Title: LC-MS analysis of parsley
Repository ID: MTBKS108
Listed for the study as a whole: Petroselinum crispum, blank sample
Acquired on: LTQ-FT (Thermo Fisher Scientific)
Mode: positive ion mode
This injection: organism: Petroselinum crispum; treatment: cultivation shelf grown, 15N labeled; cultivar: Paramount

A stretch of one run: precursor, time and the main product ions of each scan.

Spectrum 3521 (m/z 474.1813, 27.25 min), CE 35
**++++ (> 50 %)** 410.798,411.891
**+++ (20–50 %)** 392.975,394.043
**++ (5–20 %)** 231.096,248.916,374.856,375.971,457.289
**+ (≤ 5 %)** 214.095,231.981,249.989,313.214,356.286,357.233,399.309,439.138,456.193

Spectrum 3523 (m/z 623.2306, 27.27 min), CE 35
**++++ (> 50 %)** 392.878,410.981,476.187
**+++ (20–50 %)** 230.931,248.244,249.058,394.046,547.282,577.086,587.057,605.203
**++ (5–20 %)** 238.936,335.234,375.183,410.317,505.054,525.286,559.922

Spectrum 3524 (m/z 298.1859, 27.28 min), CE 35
**++++ (> 50 %)** 253.068
**+++ (20–50 %)** 281.965
**++ (5–20 %)** 119.060,252.319,257.055,263.176
**+ (≤ 5 %)** 101.053,114.979,135.958,169.091,208.034,238.093,254.297,266.068,274.100,275.233,289.052,291.993

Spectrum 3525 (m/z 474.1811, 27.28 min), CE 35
**++++ (> 50 %)** 410.894,411.863
**+++ (20–50 %)** 394.054
**++ (5–20 %)** 230.930,375.151,375.951,393.003,457.253
**+ (≤ 5 %)** 213.844,231.900,249.143,250.085,271.082,325.213,336.865,357.826,421.380,458.226

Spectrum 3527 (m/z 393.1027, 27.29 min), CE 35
**++++ (> 50 %)** 231.059,349.104,375.046
**+++ (20–50 %)** 148.977,347.003
**++ (5–20 %)** 126.889,149.919,166.961,239.140,245.092,247.308,261.159,263.033,271.233,275.095,302.220,312.273,317.202

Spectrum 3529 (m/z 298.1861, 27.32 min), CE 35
**++++ (> 50 %)** 253.002
**++ (5–20 %)** 118.916,257.040,280.248,282.120,288.940
**+ (≤ 5 %)** 114.872,134.982,135.975,180.080,225.276,237.906,240.170,263.200,265.321,266.994,280.906

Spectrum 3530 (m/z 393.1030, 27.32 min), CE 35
**++++ (> 50 %)** 230.966,349.129
**+++ (20–50 %)** 148.916,245.088,347.260,375.240
**++ (5–20 %)** 150.068,271.176,275.169,278.943,280.041,297.955,307.030
**+ (≤ 5 %)** 201.111,247.075,320.023,335.211,366.332

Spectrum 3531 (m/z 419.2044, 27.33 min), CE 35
**++++ (> 50 %)** 167.005
**++ (5–20 %)** 120.966,401.175
**+ (≤ 5 %)** 171.109,235.000,239.227,257.155,277.342,287.233,289.124,329.056,338.205,338.814,357.077,373.460,375.244,378.208,398.241

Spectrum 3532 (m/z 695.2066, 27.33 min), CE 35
**++++ (> 50 %)** 353.225,446.106,476.425,504.418,515.063,662.443,674.998,677.409
**+++ (20–50 %)** 239.102,263.063,264.270,427.372,469.404,490.439,513.119,529.508,581.410,650.095

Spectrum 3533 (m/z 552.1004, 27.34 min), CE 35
**++++ (> 50 %)** 488.115,506.073
**+++ (20–50 %)** 167.066,419.962,442.082,465.991,511.230
**++ (5–20 %)** 167.932,339.937,358.113,399.826,434.345,435.326,460.189,475.409,497.199,508.209,534.141

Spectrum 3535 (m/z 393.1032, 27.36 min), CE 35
**++++ (> 50 %)** 349.053
**+++ (20–50 %)** 231.049,374.975
**++ (5–20 %)** 148.958,149.972,275.076,280.034,347.092
**+ (≤ 5 %)** 143.098,167.149,179.017,245.040,247.901,263.049,290.219,334.214,366.385,383.830

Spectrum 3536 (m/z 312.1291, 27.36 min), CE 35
**++++ (> 50 %)** 248.926
**+++ (20–50 %)** 294.819
**+ (≤ 5 %)** 181.075,231.043,266.034,293.182,294.069

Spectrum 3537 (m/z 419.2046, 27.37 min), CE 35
**++++ (> 50 %)** 167.089
**++ (5–20 %)** 120.908,239.201,401.168
**+ (≤ 5 %)** 287.044,295.178,307.060,338.268,345.049,355.926,375.076,378.198,383.205,391.229,395.831,399.674,408.716,410.200

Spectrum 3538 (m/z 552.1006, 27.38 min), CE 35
**++++ (> 50 %)** 506.007
**+++ (20–50 %)** 167.016,399.965,488.045
**++ (5–20 %)** 216.170,340.044,357.942,386.197,420.193,442.030,453.021,464.663,465.982,511.076,533.026,534.224
**+ (≤ 5 %)** 470.203,523.621

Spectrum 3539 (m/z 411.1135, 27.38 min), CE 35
**++++ (> 50 %)** 249.228,393.231,394.215
**+++ (20–50 %)** 215.137,282.176
**++ (5–20 %)** 157.026,216.115,239.202,264.001,278.178,279.316,289.208,308.076,310.245,314.373,347.275,352.055,403.392

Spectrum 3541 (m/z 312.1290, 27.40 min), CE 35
**++++ (> 50 %)** 248.897
**+ (≤ 5 %)** 144.982,231.040,266.075

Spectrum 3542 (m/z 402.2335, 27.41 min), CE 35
**++++ (> 50 %)** 195.051
**+ (≤ 5 %)** 133.047,177.068,356.991

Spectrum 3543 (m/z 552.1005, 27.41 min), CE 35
**++++ (> 50 %)** 167.051,488.119,506.153
**+++ (20–50 %)** 511.022
**++ (5–20 %)** 167.954,256.881,340.066,358.020,399.988,420.102,441.932,458.260,460.185,466.018,505.512,523.773,533.399,534.625

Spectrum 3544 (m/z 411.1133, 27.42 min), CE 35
**++++ (> 50 %)** 393.370,394.069
**+++ (20–50 %)** 215.055,249.159,265.024
**++ (5–20 %)** 187.036,250.181,255.164,274.016,308.326,313.245,317.739,324.062,331.922,352.879,366.197,400.658,402.903

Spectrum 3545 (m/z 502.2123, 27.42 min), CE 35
**++++ (> 50 %)** 230.945,392.981
**+++ (20–50 %)** 204.940,357.058,411.081,436.519,472.036
**++ (5–20 %)** 248.798,305.774,339.101,386.910,392.088,458.264,459.369,465.892,482.091,484.903,492.686

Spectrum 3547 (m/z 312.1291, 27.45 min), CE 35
**++++ (> 50 %)** 248.926
**+++ (20–50 %)** 294.865
**++ (5–20 %)** 294.221
**+ (≤ 5 %)** 231.038,266.142,293.177

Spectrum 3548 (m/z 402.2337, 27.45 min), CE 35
**++++ (> 50 %)** 195.025
**+ (≤ 5 %)** 133.025,177.184,222.921,325.115,357.113,384.200

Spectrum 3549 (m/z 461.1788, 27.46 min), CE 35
**++++ (> 50 %)** 167.055,443.324
**+++ (20–50 %)** 246.982,261.040,321.202
**++ (5–20 %)** 137.047,147.026,161.084,243.115,248.255,317.247,341.040,345.284,346.211,357.044,361.100,417.380,452.454

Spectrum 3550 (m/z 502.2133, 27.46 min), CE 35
**++++ (> 50 %)** 230.989,393.049,410.679,483.879
**+++ (20–50 %)** 275.984,322.343,472.240,490.019
**++ (5–20 %)** 167.188,213.103,248.807,314.100,352.195,443.218,455.856,458.472,473.061,493.752

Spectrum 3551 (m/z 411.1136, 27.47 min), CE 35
**++++ (> 50 %)** 248.994,393.434,394.302
**+++ (20–50 %)** 215.039,232.125,263.232,278.165,313.361,331.085,382.101,403.459
**++ (5–20 %)** 250.119,296.313,315.317,365.407,368.226,376.120,398.193

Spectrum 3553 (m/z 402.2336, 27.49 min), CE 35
**++++ (> 50 %)** 195.052
**+ (≤ 5 %)** 133.033,177.110,222.879,325.035,356.932

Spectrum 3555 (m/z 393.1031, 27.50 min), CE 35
**++++ (> 50 %)** 276.994,305.012,349.059
**+++ (20–50 %)** 290.968,351.121,372.273,377.230
**++ (5–20 %)** 233.101,260.912,262.960,265.023,273.126,294.845,303.020,309.094,334.922,376.379
**+ (≤ 5 %)** 347.290

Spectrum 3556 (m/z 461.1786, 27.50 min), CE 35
**++++ (> 50 %)** 167.042
**+++ (20–50 %)** 247.129,248.172,443.193,451.516
**++ (5–20 %)** 177.989,299.087,312.989,320.966,329.307,345.219,346.234,352.910,357.371,363.406,377.705,399.176,413.920

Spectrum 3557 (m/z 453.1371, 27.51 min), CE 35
**++++ (> 50 %)** 407.866,434.840
**+++ (20–50 %)** 321.239,335.123,377.246,388.466,399.407,409.324,417.277,419.139,421.263,435.524
**++ (5–20 %)** 273.214,287.319,305.168,306.352,352.405,353.099

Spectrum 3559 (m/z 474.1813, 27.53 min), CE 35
**++++ (> 50 %)** 410.882
**+++ (20–50 %)** 393.152
**++ (5–20 %)** 231.065,248.971,375.017,410.186
**+ (≤ 5 %)** 212.996,357.156,374.332,456.208

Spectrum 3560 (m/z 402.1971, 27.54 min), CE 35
**++++ (> 50 %)** 195.099
**+ (≤ 5 %)** 132.957,177.023,222.939,325.019

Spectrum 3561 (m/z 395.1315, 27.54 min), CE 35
**++++ (> 50 %)** 277.115,305.088,349.133
**+++ (20–50 %)** 291.092,351.160,377.174
**++ (5–20 %)** 233.038,263.036,294.937,303.013,308.791,314.222,330.996,368.233,372.307
**+ (≤ 5 %)** 248.911,307.113,321.340

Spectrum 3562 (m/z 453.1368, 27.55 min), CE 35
**++++ (> 50 %)** 407.891,435.007
**+++ (20–50 %)** 407.280
**++ (5–20 %)** 290.955,305.066,321.276,335.037,408.870,417.158
**+ (≤ 5 %)** 203.144,207.113,234.799,273.217,320.139,335.751,353.124,391.422,435.687

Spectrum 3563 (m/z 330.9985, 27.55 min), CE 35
**++++ (> 50 %)** 289.976
**+++ (20–50 %)** 312.381,313.124
**++ (5–20 %)** 151.012,168.969,285.125,300.901,322.371
**+ (≤ 5 %)** 168.022,183.025,199.219,219.218,244.940,253.062,271.077,273.181,292.226,295.257

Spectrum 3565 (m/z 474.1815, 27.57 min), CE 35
**++++ (> 50 %)** 410.997
**+++ (20–50 %)** 392.962
**++ (5–20 %)** 231.062,249.092,375.093,410.328
**+ (≤ 5 %)** 213.118,374.445,384.162,434.758,439.035,455.366,456.286,465.672

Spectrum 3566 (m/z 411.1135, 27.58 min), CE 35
**++++ (> 50 %)** 263.236,393.193
**+++ (20–50 %)** 215.156,248.922,293.132
**++ (5–20 %)** 230.871,262.268,264.115,291.167,313.157,320.884,349.275,370.898,375.096,381.192,384.172,392.400,401.483

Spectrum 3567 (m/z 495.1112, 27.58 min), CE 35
**++++ (> 50 %)** 451.216
**++ (5–20 %)** 377.132,477.102
**+ (≤ 5 %)** 161.079,311.224,333.201,347.386,360.136,365.088,397.322,409.268,441.308,459.049,485.388

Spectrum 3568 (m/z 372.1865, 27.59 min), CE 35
**++++ (> 50 %)** 295.063,354.800
**++ (5–20 %)** 210.082,223.015,258.715,327.235,353.294
**+ (≤ 5 %)** 164.959,187.022,214.097,225.922,240.929,285.988,288.944,305.792,328.944,336.295,350.198

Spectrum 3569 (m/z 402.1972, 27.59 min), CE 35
**++++ (> 50 %)** 195.112
**+ (≤ 5 %)** 132.973,177.098,324.925,357.000

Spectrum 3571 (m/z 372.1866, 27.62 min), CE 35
**++++ (> 50 %)** 294.925,354.844
**+++ (20–50 %)** 258.847
**++ (5–20 %)** 222.911,353.778,363.239
**+ (≤ 5 %)** 115.042,177.156,192.907,237.231,240.977,283.230,286.275,308.805,314.266,327.257,343.257,365.714

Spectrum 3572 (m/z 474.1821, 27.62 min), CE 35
**++++ (> 50 %)** 410.844
**+++ (20–50 %)** 392.894
**++ (5–20 %)** 231.048,248.885,374.974,455.932
**+ (≤ 5 %)** 312.316,323.196,324.376,428.126,429.105,430.248,438.359,440.052,456.883,464.940

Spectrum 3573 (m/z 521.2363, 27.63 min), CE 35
**++++ (> 50 %)** 167.069
**++ (5–20 %)** 299.189,503.407
**+ (≤ 5 %)** 200.760,295.032,343.924,359.188,374.386,395.269,405.034,455.015,467.284,471.484,475.339,476.280,479.302,492.125,504.517

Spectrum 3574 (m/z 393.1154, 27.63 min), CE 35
**++++ (> 50 %)** 274.972,349.307,375.279
**+++ (20–50 %)** 149.082,231.069,245.231,261.099,374.419
**++ (5–20 %)** 145.042,167.061,230.097,278.897,293.048,301.986,312.279,333.049,383.472,384.368

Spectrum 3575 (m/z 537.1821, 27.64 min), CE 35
**++++ (> 50 %)** 419.073
**+++ (20–50 %)** 311.053,405.056,491.242
**++ (5–20 %)** 167.139,189.199,247.243,317.074,360.107,360.890,370.988,375.259,385.460,409.219,431.752,461.191,493.259,519.562

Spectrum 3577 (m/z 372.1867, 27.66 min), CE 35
**++++ (> 50 %)** 294.989
**+++ (20–50 %)** 222.917,354.421,355.041
**++ (5–20 %)** 259.020
**+ (≤ 5 %)** 114.944,132.997,162.868,193.030,208.267,216.098,222.213,241.253,327.298,353.377,363.743

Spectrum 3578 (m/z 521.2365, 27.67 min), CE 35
**++++ (> 50 %)** 167.073
**++ (5–20 %)** 299.060
**+ (≤ 5 %)** 324.943,405.211,503.315

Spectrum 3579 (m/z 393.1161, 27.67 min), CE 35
**++++ (> 50 %)** 231.106,261.091,275.140,375.227
**+++ (20–50 %)** 148.964,150.001,245.091,349.057,374.394
**++ (5–20 %)** 166.910,167.976,230.207,280.235,293.175,347.138,357.053,383.964,386.748

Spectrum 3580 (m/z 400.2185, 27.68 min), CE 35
**++++ (> 50 %)** 295.024,382.213
**+++ (20–50 %)** 192.957,238.260,252.057,326.287,353.798,381.240,389.914
**++ (5–20 %)** 215.025,255.153,259.165,288.362,327.094,333.680,334.357,376.264,383.226

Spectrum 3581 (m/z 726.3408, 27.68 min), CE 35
**++++ (> 50 %)** 409.161,497.827,655.324,707.758
**+++ (20–50 %)** 271.216,434.438,591.486,595.849,680.158

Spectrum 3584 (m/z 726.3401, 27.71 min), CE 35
**++++ (> 50 %)** 371.264,432.042,459.296,495.106,543.895,549.493,595.132,608.006,666.553,689.877
**+++ (20–50 %)** 327.770,448.726,514.304,557.295,604.493,707.363

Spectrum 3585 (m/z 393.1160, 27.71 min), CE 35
**++++ (> 50 %)** 261.096
**+++ (20–50 %)** 148.927,231.172,375.224
**++ (5–20 %)** 229.901,275.303,278.887,311.089,345.870,349.218,374.267,377.015,384.041
**+ (≤ 5 %)** 166.848,168.086,243.238,280.036,383.152

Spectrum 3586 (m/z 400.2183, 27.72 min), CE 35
**++++ (> 50 %)** 295.007
**+++ (20–50 %)** 251.238,382.065
**++ (5–20 %)** 132.914,178.064,192.881,193.842,222.974,237.118,241.250,252.082,257.760,294.017,354.419,355.195,356.327,368.291,390.662

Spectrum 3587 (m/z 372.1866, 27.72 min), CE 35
**++++ (> 50 %)** 211.117,295.968,355.380
**+++ (20–50 %)** 295.174,356.130
**++ (5–20 %)** 223.953,259.835,275.085,327.148
**+ (≤ 5 %)** 116.063,194.164,224.822,241.224,247.196,311.346,315.005,327.795,364.143

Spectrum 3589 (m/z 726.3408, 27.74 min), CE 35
**++++ (> 50 %)** 548.365,549.192
**+++ (20–50 %)** 370.026,372.063,408.250,432.915,543.389,563.165,592.926,667.638,697.748,707.338,717.347

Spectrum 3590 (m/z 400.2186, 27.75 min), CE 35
**++++ (> 50 %)** 295.056
**+++ (20–50 %)** 237.127,258.856
**++ (5–20 %)** 162.955,192.887,238.288,241.131,278.175,339.142,363.095,379.953,382.364,391.374
**+ (≤ 5 %)** 132.925,133.930,152.015,283.023,354.388

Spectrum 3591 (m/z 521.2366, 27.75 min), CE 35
**++++ (> 50 %)** 167.022,167.964
**++ (5–20 %)** 300.045
**+ (≤ 5 %)** 227.185,283.315,285.100,295.218,299.088,342.839,345.195,354.088,355.935,389.222,390.008,402.178,410.958,469.234,504.402

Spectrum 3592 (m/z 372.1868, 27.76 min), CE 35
**++++ (> 50 %)** 211.089,296.066,355.258
**+++ (20–50 %)** 295.074,355.994
**++ (5–20 %)** 133.092,222.845,312.988,329.045,345.320
**+ (≤ 5 %)** 229.226,240.972,258.038,283.145,290.907,300.360,310.963,352.725

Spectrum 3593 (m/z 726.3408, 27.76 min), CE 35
**++++ (> 50 %)** 540.339,544.950,551.554,647.386,694.825,709.363
**+++ (20–50 %)** 291.074,354.075,373.317,462.445,565.767,576.468,579.457,637.268,656.632,680.698

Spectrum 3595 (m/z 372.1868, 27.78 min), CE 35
**++++ (> 50 %)** 295.946,354.929,355.861
**+++ (20–50 %)** 211.099,295.135
**++ (5–20 %)** 113.081,125.034,221.167,259.078,259.921,262.142,327.031,345.111,353.159
**+ (≤ 5 %)** 126.834,149.839,192.903,327.984

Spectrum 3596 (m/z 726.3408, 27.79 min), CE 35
**++++ (> 50 %)** 487.277,558.672,564.248,694.412
**+++ (20–50 %)** 373.059,379.074,479.076,509.189,565.374,632.470,693.682
